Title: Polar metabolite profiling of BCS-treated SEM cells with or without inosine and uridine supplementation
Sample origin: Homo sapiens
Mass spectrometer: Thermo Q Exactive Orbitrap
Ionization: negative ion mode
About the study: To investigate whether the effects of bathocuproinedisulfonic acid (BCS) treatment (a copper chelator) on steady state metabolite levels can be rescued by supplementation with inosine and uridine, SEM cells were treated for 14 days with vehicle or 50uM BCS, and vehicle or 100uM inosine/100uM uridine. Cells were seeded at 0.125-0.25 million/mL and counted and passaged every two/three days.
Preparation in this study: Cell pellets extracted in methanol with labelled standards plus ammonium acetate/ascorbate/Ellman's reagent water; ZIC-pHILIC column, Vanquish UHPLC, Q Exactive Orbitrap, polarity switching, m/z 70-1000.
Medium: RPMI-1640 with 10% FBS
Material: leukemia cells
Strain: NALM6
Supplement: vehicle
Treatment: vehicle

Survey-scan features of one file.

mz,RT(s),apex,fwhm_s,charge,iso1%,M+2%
135.050,613,3.0e5,19,-,-,-
297.153,613,1.6e5,33,-,-,-
134.049,614,8.2e5,39,-,-,-
545.968,614,3.8e5,20,-,-,-
381.068,614,3.7e5,14,-,-,-
289.115,614,2.4e5,8,-,-,-
290.007,614,2.0e5,26,-,-,-
116.037,614,1.4e5,33,-,-,-
117.021,615,1.6e6,6,-,-,-
264.473,615,8.8e5,12,-,-,-
422.050,615,3.6e5,12,-,-,-
228.984,615,2.9e5,20,-,-,-
516.973,615,2.4e5,8,-,-,-
130.016,615,1.5e5,19,-,-,-
199.171,615,1.1e5,61,-,-,-
402.995,616,5.0e5,15,-,-,-
379.088,616,2.7e5,92,-,-,-
243.015,616,1.6e5,9,-,-,-
280.949,616,1.4e5,9,-,-,-
139.005,616,1.2e5,23,-,-,-
78.959,617,4.2e5,27,-,-,-
207.007,617,2.5e5,15,-,-,-
394.951,617,1.5e5,16,-,-,-
197.003,617,1.5e5,50,-,-,-
425.054,617,1.4e5,14,-,-,-
321.027,617,1.3e5,26,-,-,-
425.057,617,9.9e4,14,-,-,-
72.993,619,5.8e5,12,-,-,-
757.967,619,2.7e5,20,-,-,-
587.980,619,2.3e5,20,-,-,-
152.037,619,1.5e5,25,-,-,-
530.958,619,1.5e5,13,-,-,-
193.009,619,1.2e5,29,-,-,-
106.024,619,8.4e4,7,-,-,-
189.022,620,2.6e5,23,-,-,-
117.021,621,1.4e6,15,-,-,-
112.989,621,8.2e5,14,-,-,-
422.793,621,3.9e5,19,-,-,-
175.037,621,3.5e5,15,-,-,-
101.005,621,2.0e5,28,-,-,-
